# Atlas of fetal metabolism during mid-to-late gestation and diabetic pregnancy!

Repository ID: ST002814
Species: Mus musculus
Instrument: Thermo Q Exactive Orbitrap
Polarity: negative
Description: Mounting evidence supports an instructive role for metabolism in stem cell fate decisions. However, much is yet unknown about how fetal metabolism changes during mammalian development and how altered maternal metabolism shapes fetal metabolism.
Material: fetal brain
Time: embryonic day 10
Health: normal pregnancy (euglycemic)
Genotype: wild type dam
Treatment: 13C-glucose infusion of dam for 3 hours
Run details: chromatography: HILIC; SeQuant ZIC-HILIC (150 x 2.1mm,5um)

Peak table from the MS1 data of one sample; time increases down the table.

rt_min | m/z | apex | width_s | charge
6.00 | 420.1434 | 3.3e4 | 36 | -
6.00 | 139.0057 | 3.2e4 | 51 | -
6.00 | 317.1109 | 3.1e4 | 16 | -
6.00 | 406.9012 | 2.5e4 | 29 | -
6.00 | 205.0815 | 2.3e4 | 19 | -
6.00 | 166.1107 | 2.2e4 | 80 | -
6.00 | 210.0428 | 2.0e4 | 23 | -
6.00 | 217.0709 | 2.0e4 | 65 | -
6.00 | 325.1431 | 2.0e4 | 39 | -
6.00 | 152.0200 | 1.9e4 | 20 | -
6.00 | 308.0568 | 1.5e4 | 26 | -
6.00 | 255.0342 | 1.5e4 | 16 | -
6.00 | 386.1811 | 1.3e4 | 36 | -
6.00 | 275.9345 | 1.3e4 | 22 | -
6.00 | 127.0135 | 1.3e4 | 49 | -
6.06 | 170.9957 | 2.5e5 | 80 | -
6.06 | 391.1536 | 2.2e5 | 23 | 1
6.06 | 383.1216 | 2.0e5 | 19 | 1
6.06 | 131.0448 | 1.1e5 | 23 | -
6.06 | 128.0088 | 1.1e5 | 26 | -
6.06 | 183.0285 | 9.5e4 | 36 | -
6.06 | 212.0223 | 7.6e4 | 23 | -
6.06 | 242.0402 | 6.7e4 | 19 | -
6.06 | 300.0387 | 6.0e4 | 42 | -
6.06 | 215.0915 | 5.5e4 | 35 | -
6.06 | 114.0417 | 5.3e4 | 19 | -
6.06 | 114.0875 | 5.1e4 | 26 | -
6.06 | 305.0107 | 4.2e4 | 19 | -
6.06 | 282.0837 | 3.6e4 | 26 | -
6.06 | 114.0690 | 2.9e4 | 20 | -
6.06 | 405.1032 | 2.9e4 | 13 | -
6.06 | 218.0214 | 2.8e4 | 19 | -
6.06 | 166.0167 | 2.8e4 | 29 | -
6.06 | 399.0954 | 2.8e4 | 13 | -
6.06 | 333.0115 | 2.6e4 | 13 | -
6.06 | 114.0580 | 2.5e4 | 26 | -
6.06 | 429.1500 | 2.1e4 | 42 | -
6.06 | 329.1235 | 2.0e4 | 61 | -
6.06 | 170.0811 | 2.0e4 | 134 | -
6.06 | 276.0538 | 1.7e4 | 16 | -
6.06 | 154.0244 | 1.7e4 | 26 | -
6.06 | 184.9683 | 1.5e4 | 58 | -
6.06 | 337.8974 | 1.1e4 | 19 | -
6.11 | 194.9047 | 2.0e5 | 23 | -
6.11 | 116.9271 | 2.0e5 | 13 | -
6.11 | 88.0390 | 1.0e5 | 29 | -
6.11 | 372.0927 | 5.1e4 | 20 | -
6.11 | 180.0588 | 3.6e4 | 33 | -
6.11 | 185.0281 | 2.8e4 | 96 | -
6.11 | 222.0431 | 2.7e4 | 23 | -
6.11 | 163.0388 | 2.2e4 | 13 | -
6.11 | 332.1343 | 2.2e4 | 16 | -
6.11 | 180.0020 | 1.5e4 | 20 | -
6.17 | 341.1708 | 2.2e5 | 20 | 1
6.17 | 252.1082 | 1.5e5 | 20 | -
6.17 | 229.0473 | 1.1e5 | 23 | -
6.17 | 277.0857 | 9.1e4 | 23 | -
6.17 | 363.1529 | 6.5e4 | 20 | -
6.17 | 339.1915 | 6.5e4 | 20 | -
6.17 | 159.0762 | 4.9e4 | 23 | -
6.17 | 120.0652 | 4.2e4 | 26 | -
6.17 | 135.0694 | 3.9e4 | 29 | -
6.17 | 295.0834 | 3.6e4 | 20 | -
6.17 | 145.0604 | 3.4e4 | 29 | -
6.17 | 336.0595 | 2.7e4 | 20 | -
6.17 | 354.0822 | 2.7e4 | 20 | -
6.17 | 361.1737 | 2.6e4 | 16 | -
6.17 | 174.0761 | 2.5e4 | 42 | -
6.17 | 141.0655 | 2.4e4 | 23 | -
6.17 | 201.0868 | 2.4e4 | 20 | -
6.17 | 182.9795 | 2.1e4 | 52 | -
6.17 | 552.2580 | 2.1e4 | 13 | -
6.17 | 182.9447 | 1.9e4 | 23 | -
6.17 | 292.0465 | 1.8e4 | 16 | -
6.17 | 112.0390 | 1.4e4 | 42 | -
6.17 | 180.0924 | 1.3e4 | 16 | -
6.17 | 228.2040 | 1.2e4 | 36 | -
6.22 | 348.0862 | 1.6e5 | 20 | 1
6.22 | 199.1077 | 5.0e4 | 20 | -
6.22 | 135.0228 | 4.3e4 | 16 | -
6.22 | 502.2754 | 3.4e4 | 16 | -
6.22 | 155.0197 | 3.0e4 | 23 | -
6.22 | 436.1215 | 2.8e4 | 16 | -
6.22 | 356.1190 | 2.2e4 | 16 | -
6.22 | 323.0979 | 2.0e4 | 23 | -
6.22 | 154.0132 | 1.9e4 | 29 | -
6.22 | 524.2575 | 1.6e4 | 13 | -
6.22 | 331.0701 | 1.6e4 | 16 | -
6.22 | 169.0492 | 1.6e4 | 26 | -
6.22 | 160.9480 | 1.5e4 | 55 | -
6.22 | 72.9917 | 1.5e4 | 49 | -
6.22 | 237.1335 | 1.3e4 | 58 | -
6.22 | 77.0131 | 1.3e4 | 23 | -
6.28 | 138.0385 | 1.8e5 | 26 | -
6.28 | 158.1173 | 1.6e5 | 26 | 1
6.28 | 99.0437 | 1.3e5 | 23 | -
6.28 | 132.0288 | 1.3e5 | 36 | -
6.28 | 73.0281 | 1.0e5 | 29 | -
6.28 | 417.1506 | 8.7e4 | 20 | 1
6.28 | 134.9869 | 7.9e4 | 29 | -
6.28 | 262.1290 | 6.9e4 | 20 | -
6.28 | 203.1027 | 5.7e4 | 23 | -
6.28 | 157.0129 | 5.3e4 | 32 | -
6.28 | 160.0965 | 5.0e4 | 26 | -
6.28 | 83.0124 | 4.1e4 | 29 | -
6.28 | 137.9853 | 4.1e4 | 58 | -
6.28 | 383.2025 | 3.5e4 | 16 | -
6.28 | 356.0649 | 2.9e4 | 13 | -
6.28 | 304.1008 | 2.8e4 | 26 | -
6.28 | 309.0456 | 2.7e4 | 23 | -
6.28 | 204.0868 | 2.6e4 | 23 | -
6.28 | 184.8949 | 2.5e4 | 48 | -
6.28 | 171.9989 | 2.5e4 | 29 | -
6.28 | 162.0394 | 2.5e4 | 49 | -
6.28 | 201.1236 | 2.4e4 | 16 | -
6.28 | 205.0705 | 2.4e4 | 26 | -
6.28 | 112.9866 | 2.2e4 | 55 | -
6.28 | 178.1076 | 2.1e4 | 20 | -
6.28 | 114.0183 | 2.0e4 | 124 | -
6.28 | 193.0707 | 2.0e4 | 20 | -
6.28 | 333.9944 | 2.0e4 | 36 | -
6.28 | 97.0257 | 1.8e4 | 19 | -
6.28 | 209.0658 | 1.8e4 | 13 | -
6.28 | 269.2117 | 1.3e4 | 26 | -
6.28 | 127.0387 | 1.1e4 | 26 | -
6.33 | 327.0561 | 1.8e5 | 29 | 1
6.33 | 141.0155 | 1.2e5 | 26 | -
6.33 | 401.1225 | 1.0e5 | 13 | -
6.33 | 327.1587 | 7.9e4 | 29 | -
6.33 | 96.9760 | 7.8e4 | 248 | -
6.33 | 185.0056 | 7.7e4 | 29 | -
6.33 | 347.0574 | 5.8e4 | 19 | -
6.33 | 338.0030 | 5.7e4 | 20 | -
6.33 | 160.0233 | 4.0e4 | 39 | -
6.33 | 225.0371 | 3.8e4 | 19 | -
6.33 | 159.0398 | 3.2e4 | 23 | -
6.33 | 381.2232 | 3.1e4 | 16 | -
6.33 | 365.1192 | 2.9e4 | 16 | -
6.33 | 160.0601 | 2.8e4 | 32 | -
6.33 | 94.9892 | 2.4e4 | 192 | -
6.33 | 206.1020 | 2.4e4 | 19 | -
6.33 | 290.0684 | 2.3e4 | 26 | -
6.33 | 347.1088 | 2.2e4 | 13 | -
6.33 | 144.1017 | 1.9e4 | 13 | -
6.33 | 361.1244 | 1.9e4 | 26 | -
6.33 | 258.0741 | 1.8e4 | 16 | -
6.33 | 86.0233 | 1.7e4 | 118 | -
6.33 | 158.0164 | 1.7e4 | 20 | -
6.33 | 232.0930 | 1.6e4 | 23 | -
6.33 | 345.1031 | 1.6e4 | 19 | -
6.33 | 224.0554 | 1.5e4 | 16 | -
6.33 | 101.0341 | 1.5e4 | 13 | -
6.33 | 256.0852 | 1.2e4 | 16 | -
6.39 | 362.1020 | 1.5e5 | 19 | 1
6.39 | 410.1770 | 1.4e5 | 16 | -
6.39 | 245.1135 | 1.2e5 | 26 | -
6.39 | 299.0726 | 7.8e4 | 23 | -
6.39 | 182.9377 | 7.7e4 | 13 | -
6.39 | 383.1129 | 7.0e4 | 16 | 1
6.39 | 406.1821 | 5.5e4 | 19 | -
6.39 | 211.0384 | 5.2e4 | 29 | -
6.39 | 113.0230 | 5.1e4 | 39 | -
6.39 | 135.0232 | 4.2e4 | 39 | -
6.39 | 182.9301 | 3.6e4 | 102 | -
6.39 | 155.9925 | 3.5e4 | 38 | -
6.39 | 224.9983 | 3.3e4 | 23 | -
6.39 | 218.0661 | 3.1e4 | 19 | -
6.39 | 474.2079 | 2.4e4 | 19 | -
6.39 | 158.0446 | 2.4e4 | 19 | -
6.39 | 361.0061 | 2.0e4 | 13 | -
6.39 | 135.0075 | 2.0e4 | 16 | -
6.39 | 175.0237 | 1.7e4 | 36 | -
6.39 | 375.1245 | 1.4e4 | 13 | -
6.39 | 231.0865 | 1.4e4 | 32 | -
6.44 | 111.0185 | 2.0e5 | 26 | -
6.44 | 103.0023 | 1.2e5 | 38 | -
6.44 | 133.0129 | 9.9e4 | 35 | -
6.44 | 190.0133 | 7.4e4 | 26 | -
6.44 | 428.1032 | 5.5e4 | 26 | -
6.44 | 315.0924 | 4.9e4 | 23 | -
6.44 | 184.8929 | 3.8e4 | 96 | -
6.44 | 195.0738 | 3.3e4 | 19 | -
6.44 | 400.1084 | 3.2e4 | 16 | -
6.44 | 94.9549 | 2.8e4 | 68 | -
6.44 | 292.0685 | 2.4e4 | 16 | -
6.44 | 156.9419 | 2.3e4 | 29 | -
6.44 | 290.0604 | 2.2e4 | 19 | -
6.44 | 175.0714 | 1.9e4 | 13 | -
6.44 | 193.0345 | 1.8e4 | 23 | -
6.44 | 227.1027 | 1.6e4 | 29 | -
6.49 | 102.0546 | 1.7e5 | 35 | -
6.49 | 90.9699 | 6.6e4 | 112 | -
6.49 | 323.0784 | 2.8e4 | 19 | -
6.49 | 355.0512 | 2.4e4 | 13 | -
6.49 | 134.9597 | 2.2e4 | 80 | -
6.49 | 74.9924 | 2.0e4 | 134 | -
6.54 | 197.0210 | 1.7e5 | 29 | -
6.54 | 308.9944 | 1.5e5 | 39 | -
6.54 | 182.9564 | 5.5e4 | 16 | -
6.54 | 336.9885 | 2.5e4 | 19 | -
